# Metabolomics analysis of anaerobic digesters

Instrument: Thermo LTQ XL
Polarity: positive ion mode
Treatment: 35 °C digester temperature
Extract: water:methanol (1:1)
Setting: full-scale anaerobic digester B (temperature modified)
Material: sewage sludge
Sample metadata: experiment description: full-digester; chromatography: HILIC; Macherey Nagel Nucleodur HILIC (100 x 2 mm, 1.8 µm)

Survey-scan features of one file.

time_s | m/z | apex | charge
374 | 406.202 | 7.7e4 | 1
374 | 474.290 | 2.4e4 | -
374 | 270.315 | 1.8e4 | -
374 | 356.388 | 1.2e4 | -
374 | 231.251 | 8.3e3 | -
375 | 292.275 | 1.4e4 | -
375 | 365.178 | 1.3e4 | -
375 | 286.310 | 1.3e4 | -
375 | 302.269 | 1.3e4 | -
375 | 303.308 | 1.1e4 | -
376 | 81.044 | 1.1e4 | -
376 | 356.352 | 1.3e4 | -
376 | 419.276 | 8.6e3 | -
376 | 192.141 | 8.2e3 | -
378 | 101.071 | 2.8e5 | -
378 | 302.305 | 5.0e4 | -
378 | 304.299 | 4.4e4 | 1
379 | 274.208 | 1.6e4 | -
381 | 513.229 | 1.2e4 | -
382 | 479.276 | 1.0e4 | -
383 | 274.266 | 1.3e5 | 1
383 | 274.261 | 6.4e4 | -
383 | 274.339 | 4.3e4 | -
383 | 274.293 | 3.9e4 | -
383 | 274.238 | 2.6e4 | -
383 | 212.118 | 1.6e4 | -
383 | 286.118 | 1.2e4 | -
384 | 274.209 | 3.8e4 | -
384 | 274.302 | 2.0e4 | 2
385 | 274.284 | 5.6e4 | -
385 | 114.091 | 1.7e4 | -
385 | 493.304 | 1.2e4 | -
385 | 300.289 | 1.2e5 | 1
385 | 274.288 | 6.8e4 | 1
385 | 274.249 | 2.4e4 | -
385 | 274.313 | 2.2e4 | -
385 | 274.233 | 1.8e4 | -
385 | 274.230 | 1.7e4 | -
385 | 243.288 | 1.6e4 | -
385 | 274.318 | 1.5e4 | -
385 | 273.223 | 8.2e3 | -
386 | 358.343 | 3.0e4 | 1
387 | 276.280 | 2.0e5 | -
387 | 275.271 | 5.6e4 | -
387 | 287.116 | 3.1e4 | -
387 | 521.335 | 2.0e4 | -
388 | 268.097 | 1.9e4 | -
388 | 275.145 | 1.2e4 | -
388 | 231.251 | 1.0e4 | -
389 | 274.267 | 1.7e5 | -
389 | 274.260 | 9.1e4 | 1
389 | 274.263 | 8.8e4 | 1
389 | 274.285 | 7.7e4 | 1
389 | 274.142 | 3.4e4 | -
389 | 274.339 | 3.4e4 | -
389 | 391.353 | 1.2e4 | -
390 | 274.297 | 3.6e4 | -
390 | 368.425 | 3.6e4 | 1
390 | 273.261 | 2.0e4 | -
390 | 476.330 | 1.8e4 | -
390 | 526.428 | 9.4e3 | -
390 | 114.893 | 8.1e3 | -
391 | 101.071 | 2.9e5 | -
391 | 520.331 | 6.8e4 | -
391 | 274.252 | 4.3e4 | -
391 | 541.260 | 2.9e4 | 1
391 | 274.304 | 2.8e4 | -
391 | 274.310 | 1.8e4 | -
391 | 274.323 | 1.0e4 | -
391 | 277.281 | 9.8e3 | -
391 | 590.425 | 8.1e3 | -
392 | 60.044 | 2.9e5 | -
392 | 284.098 | 6.3e4 | 1
392 | 274.294 | 3.7e4 | -
392 | 318.279 | 2.8e4 | -
392 | 274.300 | 2.1e4 | -
392 | 274.212 | 1.3e4 | -
392 | 459.351 | 1.2e4 | -
392 | 95.024 | 8.8e3 | -
393 | 123.091 | 9.7e4 | 1
393 | 274.288 | 5.6e4 | -
393 | 120.966 | 1.3e4 | -
394 | 272.258 | 1.2e5 | -
394 | 330.311 | 3.5e4 | -
394 | 286.273 | 2.9e4 | -
394 | 112.888 | 1.6e4 | -
394 | 112.624 | 9.2e3 | -
394 | 274.280 | 1.6e5 | 1
394 | 274.264 | 7.1e4 | -
394 | 242.237 | 1.4e4 | -
395 | 274.268 | 1.8e5 | 1
395 | 274.281 | 1.7e5 | 1
395 | 318.306 | 2.5e4 | -
395 | 164.106 | 1.1e4 | -
395 | 102.074 | 9.3e3 | -
395 | 277.283 | 8.4e3 | -
396 | 287.116 | 4.5e4 | -
396 | 316.296 | 2.1e4 | -
396 | 322.054 | 1.4e4 | -
396 | 378.321 | 1.0e4 | -
397 | 258.242 | 3.3e5 | 1
397 | 518.316 | 2.2e4 | -
397 | 247.246 | 1.8e4 | -
397 | 112.896 | 1.6e4 | -
397 | 256.257 | 1.5e4 | -
399 | 325.072 | 8.0e3 | -
400 | 242.284 | 1.2e5 | -
400 | 284.331 | 1.5e4 | -
401 | 614.447 | 1.2e4 | 2
402 | 258.279 | 4.1e4 | 1
402 | 165.113 | 3.3e4 | -
402 | 585.425 | 1.2e4 | 2
402 | 246.242 | 1.1e5 | -
402 | 275.271 | 2.6e4 | -
402 | 243.287 | 2.2e4 | -
402 | 556.405 | 1.2e4 | -
403 | 274.268 | 6.5e4 | -
403 | 527.383 | 1.6e4 | 2
403 | 318.307 | 1.5e4 | -
403 | 56.049 | 8.0e3 | -
404 | 321.298 | 9.6e3 | -
405 | 498.363 | 1.5e4 | -
406 | 362.326 | 6.8e4 | 1
406 | 325.227 | 1.8e4 | -
407 | 118.086 | 4.0e4 | -
407 | 214.252 | 2.9e4 | -
407 | 536.326 | 2.7e4 | -
407 | 429.318 | 2.6e4 | -
407 | 356.352 | 2.4e4 | -
407 | 81.987 | 1.2e4 | -
407 | 146.980 | 9.7e3 | -
407 | 539.245 | 8.9e3 | -
407 | 331.339 | 8.6e3 | -
408 | 60.044 | 3.4e5 | -
408 | 320.294 | 4.4e4 | -
408 | 565.361 | 2.2e4 | -
408 | 393.247 | 2.1e4 | -
408 | 371.265 | 2.0e4 | -
408 | 264.195 | 1.6e4 | -
408 | 409.220 | 1.5e4 | -
410 | 117.113 | 8.9e3 | -
410 | 503.376 | 8.8e3 | -
411 | 79.989 | 2.7e5 | -
411 | 228.268 | 4.5e4 | 1
411 | 328.321 | 2.4e4 | -
411 | 246.206 | 1.3e5 | 1
411 | 564.358 | 7.3e4 | -
411 | 218.211 | 6.0e4 | 1
411 | 585.287 | 3.6e4 | -
411 | 278.211 | 3.4e4 | -
411 | 140.001 | 2.3e4 | -
411 | 557.255 | 1.3e4 | -
411 | 105.042 | 9.5e3 | -
411 | 630.442 | 8.8e3 | -
412 | 123.091 | 2.1e5 | -
413 | 287.116 | 6.0e4 | -
413 | 176.139 | 2.6e4 | -
413 | 262.201 | 1.2e4 | -
413 | 419.276 | 1.1e4 | -
413 | 572.398 | 8.8e3 | -
413 | 316.321 | 8.5e3 | -
414 | 330.336 | 3.3e4 | -
414 | 378.321 | 1.2e4 | -
415 | 372.347 | 2.4e4 | -
415 | 588.408 | 1.1e4 | -
416 | 200.237 | 3.3e5 | 1
416 | 394.352 | 9.3e3 | -
417 | 260.258 | 1.7e4 | -
417 | 83.060 | 1.6e4 | -
417 | 269.080 | 1.2e4 | -
417 | 314.268 | 1.0e4 | -
418 | 186.221 | 1.4e5 | 1
418 | 59.059 | 1.6e4 | -
418 | 262.237 | 1.3e4 | -
418 | 325.073 | 1.0e4 | -
418 | 286.106 | 8.4e3 | -
419 | 326.067 | 1.0e4 | -
420 | 164.115 | 9.7e3 | -
420 | 182.190 | 8.1e3 | -
421 | 79.989 | 2.7e5 | -
421 | 287.116 | 6.4e4 | -
421 | 435.250 | 1.2e4 | -
421 | 114.091 | 1.1e4 | -
422 | 64.015 | 2.1e5 | -
422 | 230.239 | 2.9e4 | -
422 | 583.271 | 9.5e3 | -
423 | 230.255 | 2.3e4 | -
423 | 503.376 | 1.2e4 | -
423 | 244.227 | 1.1e4 | -
424 | 337.126 | 2.5e4 | -
424 | 274.237 | 1.4e4 | -
424 | 382.028 | 8.4e3 | -
425 | 60.044 | 4.0e5 | -
425 | 165.109 | 4.5e4 | -
425 | 580.352 | 3.4e4 | -
425 | 302.268 | 3.1e4 | -
425 | 358.367 | 2.2e4 | -
425 | 438.378 | 1.7e4 | -
425 | 320.118 | 1.5e4 | -
425 | 463.302 | 1.3e4 | -
